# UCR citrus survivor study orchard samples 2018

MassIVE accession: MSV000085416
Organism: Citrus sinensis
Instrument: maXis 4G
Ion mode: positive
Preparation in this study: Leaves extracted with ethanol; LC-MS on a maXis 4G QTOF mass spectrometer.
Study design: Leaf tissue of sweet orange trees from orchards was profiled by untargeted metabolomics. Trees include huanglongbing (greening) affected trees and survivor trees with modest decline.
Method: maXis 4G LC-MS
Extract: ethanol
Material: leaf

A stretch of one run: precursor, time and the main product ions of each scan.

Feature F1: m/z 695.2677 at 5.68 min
323.146;100, 395.111;63, 324.148;16, 365.064;15, 396.114;13, 380.085;6, 397.116;4, 366.068;4, 325.151;3, 441.117;2

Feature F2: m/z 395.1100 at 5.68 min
395.112;100, 365.063;25, 380.085;9, 366.065;5, 81.033;3, 293.104;2, 137.057;2, 331.042;2, 323.127;1, 158.997;1, 177.095;1, 244.998;1, 273.108;1, 285.126;1, 310.132;1, 315.141;1, 147.041;1, 306.785;1, 386.113;1, 211.020;1, 276.053;1, 375.044;1

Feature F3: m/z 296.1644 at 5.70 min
131.049;100, 135.080;98, 296.166;91, 166.123;35, 132.054;13, 105.069;11, 136.083;6, 231.111;4, 231.055;4, 263.086;4, 103.056;4, 211.137;4, 274.085;3, 178.101;3, 264.101;3, 121.100;3, 277.223;3, 166.067;3, 167.968;3, 217.057;3, 283.088;3, 98.975;3

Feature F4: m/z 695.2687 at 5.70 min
437.193;100, 323.150;49, 441.115;43, 438.197;41, 395.111;33, 324.151;24, 365.063;11, 396.115;11, 185.164;7, 439.195;6, 693.391;6, 693.349;5, 240.062;5, 442.120;5, 367.095;5, 318.151;4, 550.978;4, 197.126;4, 284.167;4, 563.688;4, 117.034;4, 315.146;4

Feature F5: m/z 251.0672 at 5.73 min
182.045;100, 251.066;57, 111.043;18, 137.022;18, 149.027;15, 184.049;6, 196.066;6, 216.028;5, 183.047;5, 217.857;4, 234.014;4, 154.051;4, 109.065;4, 161.015;4, 236.111;4, 150.000;4, 239.082;4, 107.086;3, 150.098;3, 172.006;3, 200.059;3, 165.090;3

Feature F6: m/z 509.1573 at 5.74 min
281.079;100, 251.068;48, 282.086;18, 299.088;12, 252.068;12, 284.063;8, 323.109;7, 269.073;7, 506.314;6, 267.122;6, 128.075;6, 283.092;5, 153.132;5, 177.129;4, 231.989;4, 222.935;4, 503.198;4, 119.083;4, 366.101;4, 127.039;4, 487.669;4, 427.207;3

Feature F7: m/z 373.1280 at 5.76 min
373.131;100, 343.079;73, 360.081;27, 345.053;16, 359.081;13, 297.072;11, 271.059;10, 344.084;10, 331.083;10, 165.018;10, 243.065;9, 329.069;9, 299.055;9, 358.104;9, 371.123;9, 342.073;9, 301.068;7, 327.047;7, 314.075;6, 211.022;6, 327.090;6, 315.083;6

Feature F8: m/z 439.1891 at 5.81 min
439.189;100, 358.161;33, 358.667;14, 156.035;13, 277.138;12, 228.057;7, 317.176;7, 359.165;6, 147.032;6, 130.998;5, 149.013;4, 158.997;3, 335.186;3, 293.066;3, 196.107;3, 237.064;3, 261.031;3, 367.167;2, 109.101;2, 285.108;2, 191.020;2, 142.999;2

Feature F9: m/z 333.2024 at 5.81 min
331.191;100, 275.168;77, 256.310;69, 179.132;60, 297.197;57, 302.058;57, 155.087;52, 163.036;52, 81.071;51, 173.007;51, 293.063;49, 331.118;49, 183.080;46, 185.065;46, 173.059;45, 99.079;43, 229.078;43, 322.089;43, 259.202;42, 299.074;42, 317.146;42, 217.118;38

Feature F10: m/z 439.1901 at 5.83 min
439.190;100, 358.162;36, 358.667;16, 277.135;14, 293.054;11, 156.035;11, 228.054;7, 130.999;6, 359.162;6, 147.033;5, 95.084;5, 241.034;5, 311.063;5, 261.026;5, 170.997;5, 198.125;4, 173.010;4, 182.999;4, 409.718;4, 237.064;4, 317.185;3, 358.262;3

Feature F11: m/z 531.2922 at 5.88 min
531.296;100, 259.095;22, 367.245;17, 368.248;7, 507.087;6, 529.291;5, 497.100;4, 177.093;3, 461.082;3, 479.077;3, 420.710;3, 134.100;2, 439.696;2, 424.167;2, 269.137;2, 286.168;2, 413.114;2, 250.188;2, 363.103;2, 83.048;2, 141.092;2, 377.098;2

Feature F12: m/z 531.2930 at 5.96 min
531.293;100, 367.244;28, 259.097;9, 369.026;5, 187.033;4, 273.058;4, 359.080;4, 301.068;3, 361.052;3, 298.085;3, 230.057;3, 489.037;3, 328.089;3, 269.959;2, 430.974;2, 287.049;2, 119.014;2, 436.221;2, 257.144;2, 399.023;2, 462.013;2, 447.059;2

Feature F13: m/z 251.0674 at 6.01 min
251.070;100, 109.107;14, 195.070;13, 171.078;12, 136.111;11, 233.201;11, 235.173;10, 135.113;10, 139.073;10, 249.181;10, 107.085;9, 176.044;8, 114.978;7, 131.001;6, 191.102;6, 239.093;5

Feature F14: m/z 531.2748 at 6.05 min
119.085;100, 133.065;12, 120.088;12, 531.275;11, 263.126;11, 397.199;5, 135.080;4, 116.071;4, 111.044;4, 129.054;3, 411.185;2, 235.151;2, 91.055;2

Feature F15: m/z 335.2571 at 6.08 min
335.260;100, 333.209;45, 153.130;40, 164.044;26, 158.107;21, 121.099;20, 109.097;19, 136.122;19, 95.087;18, 131.086;18, 301.114;18, 189.037;17, 228.980;17, 200.042;17, 272.100;17, 310.065;17, 185.062;16, 163.127;16, 257.070;16, 293.074;16, 213.117;16, 310.933;16

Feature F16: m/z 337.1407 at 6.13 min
337.143;100, 335.219;19, 185.022;9, 310.067;6, 315.103;4, 81.069;3, 321.261;3, 335.121;3, 282.071;2, 258.037;2, 260.102;2, 252.110;2, 113.985;2, 209.111;2, 215.065;2, 265.141;2, 139.037;1, 165.090;1, 255.046;1, 244.992;1, 322.269;1, 291.191;1

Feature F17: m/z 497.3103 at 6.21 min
497.314;100, 200.107;67, 335.254;50, 261.222;36, 259.093;29, 109.031;27, 267.102;21, 163.149;21, 268.106;21, 358.153;20, 387.185;20, 201.073;20, 158.059;19, 173.135;19, 272.061;19, 317.168;18, 440.226;18, 331.149;18, 494.173;17, 405.264;15, 495.306;15, 331.239;14

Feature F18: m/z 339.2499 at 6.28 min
339.249;100, 337.105;53, 310.073;31, 337.140;15, 325.092;13, 119.086;13, 286.067;11, 297.083;11, 189.126;10, 282.081;9, 307.081;9, 305.086;8, 324.111;7, 145.968;7, 279.074;7, 281.127;7, 315.102;7, 326.097;7, 217.192;6, 230.876;6, 311.072;6, 326.054;6

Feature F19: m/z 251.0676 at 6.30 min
251.069;100, 221.066;12, 87.081;10, 198.107;8, 113.985;8, 159.119;8, 200.079;8, 229.116;7, 130.999;6

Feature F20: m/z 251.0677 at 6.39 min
251.067;100, 194.094;13, 165.126;12, 100.102;11, 159.113;11, 196.068;11, 229.074;10, 195.062;9, 247.083;9, 188.985;9, 195.082;9, 175.034;9, 197.058;9, 133.061;8, 133.099;7, 172.033;7, 233.066;7, 249.158;7, 151.007;7, 114.010;7, 109.095;5, 205.194;4

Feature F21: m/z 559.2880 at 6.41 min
559.291;100, 365.230;27, 315.196;7, 366.236;7, 316.193;6, 273.061;5, 540.310;3, 145.052;2, 83.088;2, 272.056;2, 133.089;2, 127.042;2, 175.132;2, 557.232;2, 252.142;2, 317.170;2, 556.596;1, 327.156;1, 535.148;1, 475.065;1, 155.090;1, 349.163;1

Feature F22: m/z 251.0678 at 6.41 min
251.069;100, 195.067;23, 217.157;12, 175.118;12, 215.077;11, 150.905;10, 230.063;10, 249.181;10, 81.067;9, 195.097;9, 234.124;9, 137.061;9, 234.146;9, 186.038;8, 147.110;8, 98.058;8, 190.783;8, 159.065;7, 140.108;5, 218.052;4

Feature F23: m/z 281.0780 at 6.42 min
281.080;100, 134.059;50, 266.117;17, 258.095;12, 83.051;10, 161.134;8, 124.991;8, 264.069;8, 233.133;7, 185.091;7, 163.148;7, 202.085;7, 229.085;7, 83.074;6, 259.095;6, 279.153;6, 198.982;6, 208.035;6, 165.090;6, 205.116;5, 158.058;5, 257.098;5

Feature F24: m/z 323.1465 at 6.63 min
323.146;100, 294.076;66, 281.078;50, 213.055;13, 239.071;11, 271.096;10, 259.095;10, 299.090;10, 295.082;8, 297.111;8, 282.081;8, 268.057;7, 285.111;6, 321.138;6, 133.026;6, 211.075;5, 241.047;5, 255.060;5, 266.084;5, 309.097;5, 292.096;5, 238.089;5

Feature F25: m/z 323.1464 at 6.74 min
323.146;100, 281.079;45, 239.071;20, 294.077;20, 255.061;13, 271.090;9, 213.059;9, 299.088;8, 241.048;7, 280.059;6, 266.081;6, 268.059;5, 155.084;5, 181.063;5, 266.046;4, 187.073;4, 300.091;4, 217.047;4, 252.074;4, 183.077;3, 282.080;3, 295.086;3

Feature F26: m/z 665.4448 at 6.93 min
665.445;100, 534.297;18, 534.798;13, 277.135;11, 535.294;4, 317.178;3, 663.432;2, 345.240;2, 261.221;2, 621.255;2, 663.337;2, 123.043;1, 343.217;1, 545.191;1, 124.993;1, 451.222;1, 535.252;1, 191.022;1, 536.814;1, 570.309;1, 645.469;1, 662.487;1

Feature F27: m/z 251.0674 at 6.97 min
251.068;100, 79.053;18, 195.061;18, 95.084;16, 207.137;16, 145.031;11, 123.077;11, 161.137;11, 183.071;11, 238.084;9, 177.053;9, 119.085;8, 91.051;8, 233.165;8, 227.036;8, 213.053;7, 147.081;7, 233.195;7, 122.069;7, 181.062;6, 171.129;5, 195.037;5

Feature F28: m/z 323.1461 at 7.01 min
323.145;100, 281.079;45, 297.111;10, 239.069;8, 211.074;8, 185.062;7, 299.092;7, 213.055;6, 241.051;6, 285.111;6, 183.082;5, 129.068;5, 321.206;4, 241.083;4, 290.074;3, 227.076;3, 294.075;3, 271.097;3, 220.091;2, 262.153;2, 229.051;2, 89.061;2

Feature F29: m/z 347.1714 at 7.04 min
347.172;100, 131.001;13, 293.053;12, 156.034;8, 266.148;6, 275.150;5, 217.039;5, 345.088;5, 243.169;5, 109.101;4, 224.054;4, 81.030;4, 203.023;4, 197.045;4, 191.022;3, 163.149;3, 338.674;3, 109.026;3, 228.061;3, 101.007;3, 112.989;3, 283.047;2

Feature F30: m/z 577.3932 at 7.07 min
577.392;100, 349.141;11, 350.146;2, 353.266;2, 259.093;1, 323.151;1, 235.138;1, 391.093;1, 439.090;1, 281.087;1, 387.073;1, 347.256;1, 360.162;1, 260.111;1, 158.992;1, 229.115;1, 539.801;1, 456.700;1, 468.213;1, 247.094;1, 351.182;1, 521.212;1

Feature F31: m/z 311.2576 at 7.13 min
311.261;100, 109.101;26, 266.066;19, 251.072;15, 189.056;15, 84.959;14, 200.989;13, 82.026;12, 179.104;12, 193.082;12, 278.225;12, 83.077;12, 257.077;11, 172.991;11, 85.027;11, 119.085;11, 100.076;10, 214.058;10, 239.235;10, 135.117;9, 183.064;9, 212.038;9

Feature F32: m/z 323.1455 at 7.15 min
323.147;100, 281.076;58, 241.051;14, 255.066;13, 297.111;10, 239.069;9, 285.117;8, 227.071;8, 271.095;7, 196.050;6, 321.145;6, 299.091;6, 211.074;6, 282.090;5, 171.078;5, 183.084;5, 213.052;5, 217.052;5, 232.126;5, 251.063;4, 296.151;4, 290.083;4

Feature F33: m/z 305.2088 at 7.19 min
305.212;100, 281.072;50, 290.087;45, 229.053;20, 150.062;19, 161.138;18, 171.076;17, 286.024;17, 286.064;17, 143.092;16, 89.058;15, 165.098;15, 257.015;15, 245.117;15, 177.055;15, 288.168;15, 125.984;14, 147.108;14, 168.869;14, 223.073;14, 192.908;14, 234.129;14

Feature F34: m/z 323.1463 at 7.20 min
323.146;100, 281.079;71, 299.088;11, 255.067;9, 282.087;8, 241.049;8, 285.115;6, 297.112;6, 239.073;5, 290.082;5, 225.091;5, 305.266;4, 227.074;4, 210.077;4, 294.074;4, 300.093;4, 271.092;3, 283.142;3, 207.105;3, 263.073;3, 185.136;3, 213.053;3

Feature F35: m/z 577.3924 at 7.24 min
577.391;100, 349.138;37, 350.139;15, 353.264;11, 345.093;8, 323.150;5, 331.298;5, 321.151;4, 354.261;4, 81.030;4, 164.109;4, 573.849;4, 353.211;4, 347.678;3, 222.223;3, 265.258;3, 180.077;3, 175.041;3, 314.287;3, 327.127;3, 575.367;3, 249.001;2

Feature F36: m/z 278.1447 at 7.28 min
278.145;100, 156.035;47, 131.001;21, 149.012;10, 191.020;5, 81.070;5, 177.010;4, 158.031;3, 203.025;3, 134.992;3, 215.766;3, 243.113;3, 105.020;3, 219.032;3, 165.028;2, 259.090;2, 161.130;2, 132.001;2, 127.039;2, 232.099;2, 119.036;2, 206.121;2

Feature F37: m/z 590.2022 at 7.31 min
590.203;100, 324.122;36, 325.123;11, 338.102;7, 310.107;7, 167.071;6, 308.086;6, 268.057;6, 361.236;5, 294.077;4, 306.113;4, 349.139;4, 295.083;4, 165.053;3, 544.162;3, 296.089;3, 280.059;3, 280.091;3, 308.056;3, 239.093;3, 545.163;3, 560.146;2

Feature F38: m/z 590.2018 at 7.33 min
590.204;100, 324.120;61, 361.232;25, 349.140;17, 338.102;16, 327.164;14, 308.089;12, 345.240;12, 306.109;12, 325.134;12, 463.690;10, 310.105;10, 308.054;9, 294.077;9, 327.286;8, 352.112;8, 167.067;8, 362.235;8, 295.119;7, 239.094;7, 587.200;7, 587.327;7

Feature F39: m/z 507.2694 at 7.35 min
281.079;100, 251.068;74, 195.003;65, 507.272;57, 282.082;24, 259.096;20, 504.354;19, 299.084;18, 505.259;15, 505.319;13, 269.073;13, 313.273;10, 505.349;9, 371.112;9, 454.220;7, 233.117;7, 252.075;6, 285.126;6, 111.080;6, 465.226;6, 290.083;6, 415.318;6

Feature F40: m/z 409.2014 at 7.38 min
165.018;100, 353.140;66, 409.203;59, 407.271;13, 183.030;9, 166.024;8, 354.143;8, 193.049;5, 123.007;5, 219.062;4, 221.079;4, 294.091;4, 167.037;3, 161.094;3, 173.090;3, 298.076;3, 401.114;3, 121.065;2, 295.129;2, 197.132;2, 81.067;2, 173.066;2

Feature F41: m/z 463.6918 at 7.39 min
335.258;100, 336.263;27, 183.043;10, 337.268;6, 130.049;6, 461.324;5, 95.082;5, 261.218;4, 107.086;4, 81.069;4, 121.099;3, 155.010;3, 109.099;3, 127.014;3, 201.051;3, 123.116;3, 426.173;3, 335.196;3, 459.212;3, 282.112;3, 135.116;3, 131.086;2

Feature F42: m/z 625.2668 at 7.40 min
625.267;100, 622.035;41, 307.222;20, 610.245;12, 365.130;12, 444.160;11, 365.104;10, 622.267;10, 395.197;10, 339.218;9, 445.198;9, 623.254;9, 495.222;9, 498.139;9, 463.204;9, 512.291;9, 576.224;9, 607.196;9, 339.144;8, 575.258;8, 301.135;8, 592.246;8

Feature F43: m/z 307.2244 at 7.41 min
307.226;100, 229.083;14, 278.147;14, 122.957;11, 304.070;11, 149.036;11, 147.030;11, 239.092;10, 235.936;9, 282.157;9, 97.063;9, 191.184;9, 266.081;9, 276.081;8, 248.049;8, 176.965;8, 213.003;8, 236.016;8, 123.038;8, 206.931;8, 210.137;7, 230.082;7

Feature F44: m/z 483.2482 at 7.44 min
483.250;100, 148.997;38, 335.257;11, 336.259;7, 121.099;4, 135.117;4, 105.068;3, 147.119;3, 357.239;3, 259.093;2, 131.088;2, 149.998;2, 227.069;2, 181.090;2, 107.083;2, 229.053;2, 220.989;2, 93.069;2, 122.102;2, 98.984;2, 313.265;2, 97.100;1

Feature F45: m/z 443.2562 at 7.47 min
183.041;100, 441.740;36, 441.239;33, 213.054;26, 119.087;23, 291.209;19, 181.084;18, 321.157;17, 98.984;16, 270.161;16, 440.821;15, 441.112;15, 103.074;15, 133.099;15, 230.959;15, 258.892;15, 441.273;15, 246.158;14, 311.153;14, 134.047;14, 149.060;14, 116.069;14

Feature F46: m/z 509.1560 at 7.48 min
281.075;100, 507.287;97, 251.071;54, 506.225;38, 282.081;25, 109.102;24, 124.936;20, 300.086;18, 259.099;16, 269.082;15, 269.107;14, 299.090;14, 268.295;14, 211.098;12, 265.095;12, 101.027;12, 229.077;12, 506.297;11, 507.220;11, 327.299;11, 150.089;11, 252.069;11

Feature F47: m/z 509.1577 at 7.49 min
281.078;100, 251.070;76, 507.288;31, 299.092;31, 268.297;20, 282.083;19, 255.236;16, 335.264;13, 341.105;12, 312.292;12, 506.315;12, 252.066;11, 367.184;11, 300.091;11, 265.082;10, 506.441;9, 370.141;9, 269.077;9, 280.131;9, 506.226;9, 371.116;8, 281.030;8

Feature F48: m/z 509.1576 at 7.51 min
281.080;100, 251.069;48, 506.442;19, 507.449;16, 282.076;14, 507.313;13, 507.272;12, 299.083;12, 269.078;11, 268.296;9, 300.095;9, 374.154;9, 269.044;7, 506.226;7, 367.178;6, 313.291;6, 313.264;6, 506.323;6, 170.979;6, 507.223;6, 255.229;5, 211.066;5

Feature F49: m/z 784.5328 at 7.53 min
784.537;100, 185.129;18, 332.196;17, 227.175;15, 608.264;14, 259.095;13, 261.160;11, 298.213;11, 253.186;9, 86.095;9, 281.083;9, 513.345;8, 199.183;8, 756.536;8, 225.199;8, 445.284;7, 621.239;7, 781.503;7, 487.325;7, 186.131;6, 374.242;6, 233.162;6

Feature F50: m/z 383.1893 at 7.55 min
175.120;100, 313.143;85, 383.190;43, 314.155;30, 130.095;26, 271.093;23, 257.082;20, 371.102;19, 116.069;17, 361.706;15, 381.186;13, 257.114;13, 158.091;12, 203.031;12, 358.138;11, 241.088;11, 322.276;11, 111.043;9, 229.123;9, 229.086;9, 361.057;9, 379.066;8

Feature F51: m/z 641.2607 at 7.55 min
641.263;100, 639.279;58, 547.234;18, 609.236;16, 581.231;13, 593.240;12, 519.189;10, 518.187;9, 513.270;9, 501.224;9, 460.220;9, 465.228;9, 331.135;8, 503.240;8, 610.235;8, 446.206;8, 475.253;8, 506.222;8, 477.195;8, 565.237;8, 548.230;7, 510.220;7

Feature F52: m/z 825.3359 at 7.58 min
517.225;100, 153.017;91, 518.228;29, 365.215;18, 315.053;11, 391.197;11, 195.029;11, 85.028;10, 197.024;10, 559.238;10, 519.225;10, 154.024;9, 316.059;9, 163.039;8, 646.273;7, 245.048;7, 317.061;6, 165.001;6, 366.218;6, 219.028;6, 541.226;5, 263.055;5

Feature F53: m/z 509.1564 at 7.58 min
281.080;100, 507.268;34, 299.089;31, 251.068;25, 282.082;19, 269.080;11, 313.277;10, 506.231;10, 252.073;10, 367.174;9, 229.090;8, 374.156;8, 331.281;7, 506.322;6, 507.336;6, 239.236;6, 287.125;6, 164.963;5, 395.117;5, 174.125;5, 401.152;5, 85.101;5

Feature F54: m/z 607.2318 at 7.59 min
349.142;100, 350.144;17, 605.242;9, 605.413;8, 549.247;7, 523.251;7, 281.078;6, 523.231;6, 465.218;5, 259.096;5, 551.259;5, 605.359;5, 347.216;5, 163.145;4, 244.171;4, 475.198;4, 463.197;4, 478.233;4, 494.229;4, 252.092;4, 460.225;4, 361.225;4

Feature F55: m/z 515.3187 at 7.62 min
515.323;100, 259.096;21, 513.268;18, 374.161;16, 513.776;11, 367.181;9, 513.357;5, 260.093;4, 385.194;4, 368.180;4, 340.285;3, 211.057;3, 127.036;3, 175.041;2, 205.019;2, 375.165;2, 512.261;2, 245.075;2, 494.309;2, 502.182;2, 349.167;2, 353.154;2

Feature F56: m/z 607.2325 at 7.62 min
349.142;100, 350.145;32, 361.230;10, 605.239;7, 607.242;6, 605.425;5, 476.214;5, 344.094;5, 605.394;5, 259.103;4, 289.100;4, 404.192;4, 327.072;4, 519.248;4, 568.134;4, 281.138;4, 301.073;4, 201.111;3, 402.120;3, 513.274;3, 463.220;3, 491.147;3

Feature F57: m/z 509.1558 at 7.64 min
281.079;100, 251.069;48, 339.286;44, 252.071;23, 299.092;23, 282.084;19, 367.176;15, 340.293;13, 163.041;13, 281.043;8, 309.083;7, 379.187;7, 257.255;7, 145.109;7, 395.195;7, 245.116;6, 506.310;6, 230.070;6, 386.110;6, 81.071;6, 131.005;6, 321.053;6

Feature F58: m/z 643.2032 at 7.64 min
643.207;100, 615.218;42, 539.200;40, 541.191;39, 527.158;38, 641.263;29, 640.292;29, 335.265;27, 540.223;27, 237.987;27, 408.195;27, 540.185;26, 591.261;26, 349.135;25, 484.171;25, 513.278;23, 389.194;22, 351.040;21, 366.192;20, 307.140;20, 455.222;20, 281.087;19

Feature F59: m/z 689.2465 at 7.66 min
643.206;100, 644.199;48, 645.208;27, 361.231;25, 527.180;20, 259.092;17, 687.294;17, 483.164;16, 615.199;15, 511.152;15, 201.058;13, 570.168;13, 455.180;12, 630.232;12, 686.304;12, 631.229;11, 616.200;11, 637.275;11, 362.240;10, 488.187;10, 499.156;10, 455.088;10

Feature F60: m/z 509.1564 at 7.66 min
281.077;100, 251.067;61, 299.087;21, 282.075;19, 252.071;17, 339.288;17, 259.095;11, 507.323;10, 471.339;8, 507.286;8, 111.114;8, 374.146;7, 316.162;7, 468.152;7, 506.233;7, 98.983;6, 441.200;6, 269.097;5, 423.089;5, 502.242;5, 82.944;5, 121.099;5

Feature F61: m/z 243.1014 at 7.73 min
243.102;100, 189.056;74, 131.048;36, 201.059;20, 159.045;18, 115.051;12, 213.053;11, 172.049;10, 211.073;10, 173.064;9, 174.066;8, 147.120;8, 199.043;8, 210.072;8, 175.040;7, 187.042;7, 203.078;7, 188.047;7, 96.058;7, 241.113;7, 185.058;6, 189.095;6

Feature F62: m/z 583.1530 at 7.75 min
583.153;100, 314.083;33, 313.084;13, 568.126;9, 569.128;7, 315.093;6, 299.069;6, 271.067;5, 270.076;5, 323.144;5, 270.051;5, 540.128;5, 89.056;4, 113.063;3, 231.057;3, 238.053;3, 581.434;3, 327.230;3, 525.103;3, 553.096;3, 327.158;3, 272.063;3

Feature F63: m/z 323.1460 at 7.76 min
323.145;100, 281.078;72, 255.065;11, 241.048;10, 253.083;9, 239.071;8, 227.071;8, 213.053;7, 271.089;7, 321.231;7, 282.083;7, 297.114;6, 299.092;5, 285.107;5, 169.097;5, 185.059;5, 277.176;4, 259.096;4, 211.073;4, 216.129;4, 85.063;3, 139.058;3
